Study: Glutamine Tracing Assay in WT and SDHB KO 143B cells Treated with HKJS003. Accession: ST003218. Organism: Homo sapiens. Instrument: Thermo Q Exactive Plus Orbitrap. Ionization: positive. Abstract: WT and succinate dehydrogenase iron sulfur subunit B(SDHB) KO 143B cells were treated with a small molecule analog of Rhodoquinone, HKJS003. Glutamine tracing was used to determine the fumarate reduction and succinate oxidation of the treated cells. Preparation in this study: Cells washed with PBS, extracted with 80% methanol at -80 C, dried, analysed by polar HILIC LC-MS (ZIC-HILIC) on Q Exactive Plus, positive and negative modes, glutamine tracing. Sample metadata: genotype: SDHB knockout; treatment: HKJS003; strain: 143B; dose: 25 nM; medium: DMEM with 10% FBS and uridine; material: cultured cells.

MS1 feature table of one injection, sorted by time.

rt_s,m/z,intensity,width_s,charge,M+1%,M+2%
283,200.128,3.2e4,12,-,-,-
283,424.051,3.1e4,16,-,-,-
284,171.076,3.5e5,19,-,-,-
284,175.087,2.0e5,13,-,-,-
284,333.177,9.9e4,10,-,-,-
284,220.145,7.6e4,22,-,-,-
284,366.152,6.0e4,10,-,-,-
284,405.200,4.7e4,71,-,-,-
284,104.037,4.3e4,14,-,-,-
284,176.030,3.8e4,7,-,-,-
284,395.356,3.7e4,19,-,-,-
284,182.106,3.1e4,10,-,-,-
284,126.103,2.7e4,27,-,-,-
286,115.064,4.1e5,13,-,-,-
286,152.022,1.6e5,12,-,-,-
286,155.093,7.2e4,19,-,-,-
286,177.075,6.3e4,9,-,-,-
286,146.118,5.7e4,29,-,-,-
286,132.066,5.0e4,39,-,-,-
286,267.172,3.8e4,12,-,-,-
286,208.133,3.8e4,25,-,-,-
286,451.143,3.6e4,6,-,-,-
286,150.128,3.1e4,12,-,-,-
287,137.046,4.4e5,20,-,-,-
287,237.087,2.4e5,11,-,-,-
287,215.139,2.3e5,16,-,-,-
287,325.154,1.7e5,11,-,-,-
287,291.049,7.2e4,11,-,-,-
287,416.374,6.3e4,62,-,-,-
287,129.066,4.1e4,45,-,-,-
287,167.107,3.8e4,23,-,-,-
289,120.075,3.3e5,11,-,-,-
289,221.149,1.2e5,17,-,-,-
289,211.054,1.1e5,22,-,-,-
289,345.087,5.4e4,22,-,-,-
290,275.075,1.4e5,17,-,-,-
290,732.554,1.2e5,9,-,-,-
290,298.115,7.9e4,16,-,-,-
290,77.039,7.6e4,16,-,-,-
290,252.049,7.1e4,22,-,-,-
